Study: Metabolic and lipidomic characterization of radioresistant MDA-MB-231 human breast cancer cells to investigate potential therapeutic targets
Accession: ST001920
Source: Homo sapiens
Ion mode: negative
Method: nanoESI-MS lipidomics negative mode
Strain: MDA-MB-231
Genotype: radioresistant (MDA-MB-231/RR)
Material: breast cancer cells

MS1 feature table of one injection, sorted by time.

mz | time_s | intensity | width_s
642.9 | 17 | 2.0e3 | 2
911.6 | 17 | 1.8e3 | 4
1029.6 | 17 | 1.6e3 | 2
1053.1 | 17 | 1.5e3 | 1
873.7 | 17 | 1.5e3 | 1
847.5 | 17 | 1.5e3 | 2
1116.7 | 17 | 1.5e3 | 1
884.6 | 17 | 1.4e3 | 1
1095.1 | 17 | 1.4e3 | 1
1095.7 | 17 | 1.3e3 | 1
598.0 | 18 | 3.9e3 | 4
809.5 | 18 | 3.7e3 | 12
617.1 | 18 | 3.6e3 | 7
1065.0 | 18 | 3.1e3 | 1
693.5 | 18 | 2.5e3 | 3
523.1 | 18 | 2.4e3 | 9
628.1 | 18 | 2.4e3 | 5
817.8 | 18 | 2.4e3 | 1
648.1 | 18 | 2.3e3 | 6
640.9 | 18 | 2.3e3 | 3
622.8 | 18 | 2.2e3 | 2
1084.5 | 18 | 2.0e3 | 6
773.7 | 18 | 2.0e3 | 1
1032.1 | 18 | 1.9e3 | 2
1091.4 | 18 | 1.5e3 | 3
951.2 | 18 | 1.4e3 | 1
603.9 | 18 | 1.4e3 | 1
1053.3 | 18 | 1.4e3 | 1
1072.5 | 18 | 1.3e3 | 1
613.6 | 18 | 3.1e3 | 4
591.2 | 18 | 2.9e3 | 2
601.4 | 18 | 2.2e3 | 2
744.4 | 18 | 1.9e3 | 2
1055.9 | 18 | 1.6e3 | 2
590.5 | 18 | 3.2e3 | 3
573.1 | 18 | 2.1e3 | 1
629.7 | 18 | 1.9e3 | 4
1029.3 | 18 | 1.9e3 | 4
857.6 | 18 | 1.5e3 | 1
510.8 | 18 | 3.2e3 | 1
618.4 | 18 | 2.5e3 | 1
865.8 | 18 | 2.3e3 | 1
602.3 | 18 | 2.2e3 | 2
1091.7 | 18 | 1.6e3 | 2
657.5 | 18 | 1.5e3 | 1
632.1 | 18 | 3.9e3 | 6
863.9 | 18 | 2.5e3 | 2
843.4 | 18 | 2.4e3 | 4
1014.6 | 18 | 2.4e3 | 1
1036.3 | 18 | 2.1e3 | 3
777.6 | 18 | 2.0e3 | 2
650.1 | 18 | 1.8e3 | 2
637.5 | 18 | 1.6e3 | 3
532.7 | 18 | 1.6e3 | 2
571.1 | 18 | 1.3e3 | 2
509.4 | 18 | 3.7e3 | 1
511.4 | 18 | 3.5e3 | 3
834.5 | 18 | 3.4e3 | 4
883.5 | 18 | 3.1e3 | 9
1059.3 | 18 | 2.3e3 | 4
862.7 | 18 | 2.1e3 | 2
769.6 | 18 | 1.8e3 | 2
1097.3 | 18 | 1.7e3 | 1
627.1 | 18 | 1.7e3 | 1
482.6 | 18 | 1.7e3 | 1
658.2 | 18 | 1.7e3 | 2
1080.4 | 18 | 1.7e3 | 2
1076.1 | 18 | 1.6e3 | 2
722.6 | 18 | 2.9e3 | 6
1062.4 | 18 | 2.8e3 | 13
750.7 | 18 | 2.6e3 | 2
888.7 | 18 | 2.5e3 | 3
636.2 | 18 | 2.4e3 | 3
1042.3 | 18 | 2.2e3 | 5
817.3 | 18 | 2.0e3 | 4
484.2 | 18 | 2.0e3 | 1
1033.3 | 18 | 1.6e3 | 1
838.2 | 18 | 1.5e3 | 1
482.4 | 18 | 1.3e3 | 1
617.3 | 19 | 3.0e3 | 1
599.6 | 19 | 2.9e3 | 5
552.5 | 19 | 2.6e3 | 1
556.2 | 19 | 2.4e3 | 5
625.5 | 19 | 2.2e3 | 3
1069.7 | 19 | 2.2e3 | 2
620.1 | 19 | 1.8e3 | 2
572.1 | 19 | 1.8e3 | 1
1086.2 | 19 | 1.6e3 | 2
570.5 | 19 | 1.5e3 | 2
646.1 | 19 | 1.4e3 | 1
580.8 | 19 | 3.0e3 | 4
1038.3 | 19 | 2.8e3 | 4
568.9 | 19 | 2.5e3 | 1
510.0 | 19 | 2.4e3 | 5
508.2 | 19 | 2.2e3 | 4
622.4 | 19 | 2.1e3 | 3
658.7 | 19 | 2.0e3 | 4
778.7 | 19 | 1.6e3 | 1
694.4 | 19 | 1.6e3 | 2
1082.6 | 19 | 1.5e3 | 2
